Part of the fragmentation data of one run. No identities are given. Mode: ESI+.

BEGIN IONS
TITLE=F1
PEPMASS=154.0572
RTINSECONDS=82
96.033 4
101.025 4
105.036 3
106.995 4
119.033 3
125.001 4
126.046 3
132.043 12
141.044 3
154.057 100
END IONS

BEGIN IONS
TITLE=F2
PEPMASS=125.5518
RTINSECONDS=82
84.960 100
88.953 40
97.009 33
105.039 31
106.994 37
107.991 16
120.979 54
END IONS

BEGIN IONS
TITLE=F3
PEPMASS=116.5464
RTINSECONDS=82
105.037 15
114.045 100
115.007 6
END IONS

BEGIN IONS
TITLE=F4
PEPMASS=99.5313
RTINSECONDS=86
88.025 47
99.531 100
END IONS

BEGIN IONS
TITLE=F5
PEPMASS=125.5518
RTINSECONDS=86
84.960 99
90.019 80
99.000 48
102.971 41
105.040 85
106.995 64
107.970 69
108.044 88
114.043 100
115.005 64
END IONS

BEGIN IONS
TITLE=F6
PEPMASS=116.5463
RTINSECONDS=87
98.955 35
100.082 24
114.045 100
END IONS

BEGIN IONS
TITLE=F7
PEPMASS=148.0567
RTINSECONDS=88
84.960 37
95.023 16
97.010 8
102.968 11
105.038 25
133.017 15
133.986 19
139.052 100
145.015 17
148.056 64
END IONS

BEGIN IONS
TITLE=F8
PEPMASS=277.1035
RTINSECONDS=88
219.056 9
230.928 11
234.950 18
237.065 6
252.963 12
253.964 9
254.958 7
257.971 12
266.954 18
277.105 100
END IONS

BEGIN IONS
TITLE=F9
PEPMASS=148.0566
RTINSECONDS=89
104.030 9
105.039 9
115.007 9
130.005 9
130.963 7
137.016 7
139.053 100
END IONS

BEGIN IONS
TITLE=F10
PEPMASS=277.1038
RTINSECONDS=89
159.094 8
198.929 8
216.944 6
230.926 7
234.953 16
237.071 7
252.964 15
257.963 8
266.951 8
277.105 100
END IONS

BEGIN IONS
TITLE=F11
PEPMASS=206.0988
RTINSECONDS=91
131.065 37
139.051 100
139.171 29
148.065 28
149.038 36
154.054 37
170.967 28
177.980 23
188.075 26
204.017 26
END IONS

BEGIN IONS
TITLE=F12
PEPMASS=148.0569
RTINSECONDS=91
84.989 28
87.035 29
96.032 47
120.026 17
126.044 31
130.009 48
131.007 14
133.015 30
139.052 100
148.056 73
END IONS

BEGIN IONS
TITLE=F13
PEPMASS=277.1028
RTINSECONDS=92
192.900 6
212.928 6
219.060 9
234.952 11
252.957 6
257.968 6
266.945 10
267.951 7
269.926 6
277.104 100
END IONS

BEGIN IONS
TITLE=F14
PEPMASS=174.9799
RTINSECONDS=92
96.994 16
106.990 8
125.002 20
126.956 6
138.966 7
143.051 7
154.057 82
156.965 8
158.002 15
174.982 100
END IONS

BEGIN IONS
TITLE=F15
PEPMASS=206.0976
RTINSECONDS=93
117.036 18
138.039 16
139.051 100
145.087 20
152.951 17
181.039 12
183.120 21
186.937 17
188.975 58
206.095 15
END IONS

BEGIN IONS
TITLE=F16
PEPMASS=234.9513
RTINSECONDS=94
173.052 10
184.941 7
189.047 6
198.926 18
207.034 11
209.067 9
216.937 12
218.939 7
219.056 20
234.952 100
END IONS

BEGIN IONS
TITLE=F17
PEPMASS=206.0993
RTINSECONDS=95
133.977 29
139.050 100
147.035 17
148.055 61
152.936 21
156.943 17
165.003 19
177.017 20
186.971 22
190.048 25
END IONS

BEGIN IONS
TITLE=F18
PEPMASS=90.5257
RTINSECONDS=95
79.018 100
88.025 52
END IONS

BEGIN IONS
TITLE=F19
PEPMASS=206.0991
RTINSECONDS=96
139.055 100
142.984 26
148.056 68
155.972 16
156.938 17
162.008 16
169.052 20
184.966 25
186.965 24
188.974 29
END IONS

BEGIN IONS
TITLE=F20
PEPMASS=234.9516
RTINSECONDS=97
115.005 9
164.928 9
191.061 21
198.934 9
207.032 15
207.056 9
209.069 23
216.940 19
219.055 47
234.949 100
END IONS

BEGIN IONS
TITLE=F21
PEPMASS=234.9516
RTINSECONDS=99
163.038 7
191.142 10
198.928 14
207.057 13
209.075 16
209.961 7
216.941 25
219.051 24
222.011 9
234.952 100
END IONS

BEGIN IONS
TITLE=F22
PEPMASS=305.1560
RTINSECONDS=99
113.059 8
211.064 16
230.935 7
242.897 10
247.047 7
251.987 10
281.913 10
303.137 9
303.183 8
305.155 100
END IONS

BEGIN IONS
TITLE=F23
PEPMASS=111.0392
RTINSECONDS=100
74.989 61
97.027 94
111.040 100
END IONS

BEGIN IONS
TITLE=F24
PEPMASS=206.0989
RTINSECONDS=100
139.051 100
145.087 19
148.056 39
152.958 19
162.006 26
177.027 24
186.969 20
188.977 75
195.064 21
204.140 22
END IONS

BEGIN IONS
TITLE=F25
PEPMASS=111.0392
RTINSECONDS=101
79.016 73
88.025 100
97.027 90
99.011 14
100.032 50
END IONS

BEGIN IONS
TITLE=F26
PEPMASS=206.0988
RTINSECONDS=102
97.093 19
103.073 17
110.058 19
117.039 19
123.079 15
139.051 100
148.056 61
149.110 21
173.973 29
186.966 16
END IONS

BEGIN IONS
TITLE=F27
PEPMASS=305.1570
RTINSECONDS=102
86.097 5
249.909 6
257.944 9
269.981 7
276.935 5
277.962 6
290.907 6
296.941 5
303.141 10
305.155 100
END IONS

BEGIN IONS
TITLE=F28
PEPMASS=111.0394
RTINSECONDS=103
74.976 75
88.024 100
91.031 32
96.008 48
97.028 69
100.034 66
102.976 35
END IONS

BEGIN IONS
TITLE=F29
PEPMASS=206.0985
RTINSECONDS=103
126.045 32
131.045 23
139.052 100
148.054 21
152.952 16
159.028 16
170.964 20
174.985 22
184.968 27
188.970 42
END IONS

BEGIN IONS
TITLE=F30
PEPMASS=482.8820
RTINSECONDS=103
332.879 36
357.260 47
392.826 38
410.838 57
428.856 66
446.862 77
464.879 100
465.877 65
466.866 42
482.889 53
END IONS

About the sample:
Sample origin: Homo sapiens
Acquired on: maXis
Extract: ethanol-water 1:1
Material: facial skin swab
Clinical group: healthy
Method: C18 reverse phase, ESI positive, maXis
Project: Shiseido skin samples
Keywords: skin, beauty products
Repository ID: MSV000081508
